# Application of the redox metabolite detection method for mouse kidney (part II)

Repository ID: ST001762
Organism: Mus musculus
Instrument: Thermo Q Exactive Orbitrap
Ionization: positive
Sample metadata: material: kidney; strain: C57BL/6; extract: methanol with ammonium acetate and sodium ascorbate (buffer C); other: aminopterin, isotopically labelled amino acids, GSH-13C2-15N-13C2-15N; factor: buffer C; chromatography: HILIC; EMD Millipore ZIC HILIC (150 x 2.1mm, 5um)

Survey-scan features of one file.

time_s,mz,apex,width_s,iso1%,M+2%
594,184.067,3.6e6,20,-,-
594,162.076,2.5e6,18,7,-
594,88.039,2.3e6,13,-,-
594,389.239,1.3e6,12,20,-
594,184.085,1.2e6,13,-,-
595,134.045,2.0e7,15,5,1
595,173.021,1.5e7,7,3,1
595,378.069,1.2e6,9,-,-
597,98.984,1.9e6,12,-,-
597,298.096,1.3e6,20,-,-
598,176.103,5.8e6,17,7,-
598,306.058,2.6e6,12,-,-
598,159.076,2.4e6,17,8,-
598,259.140,1.3e6,21,-,-
600,333.140,2.6e6,12,12,-
600,195.003,1.6e6,14,-,-
602,428.037,2.1e7,15,10,2
602,74.096,8.7e6,134,-,-
604,166.071,4.8e6,9,-,-
604,335.063,3.2e6,14,12,-
604,178.071,2.5e6,12,6,-
608,325.043,8.9e6,15,9,2
608,608.089,7.2e6,15,18,4
608,204.086,2.5e6,15,-,-
608,300.084,2.3e6,13,9,-
608,245.113,1.9e6,15,9,-
610,276.119,5.5e7,15,11,1
610,205.082,3.4e7,13,7,1
610,489.115,1.4e7,13,14,3
610,298.052,1.3e7,19,8,8
610,272.160,2.1e6,17,10,-
610,270.100,1.9e6,15,-,-
610,210.061,1.6e6,19,7,-
610,245.060,1.4e6,13,18,-
612,166.071,8.2e6,9,6,-
615,353.112,3.9e6,13,10,5
615,176.066,2.5e6,15,6,-
615,319.125,2.3e6,13,10,-
615,273.119,1.6e6,15,9,-
615,191.066,1.2e6,15,-,-
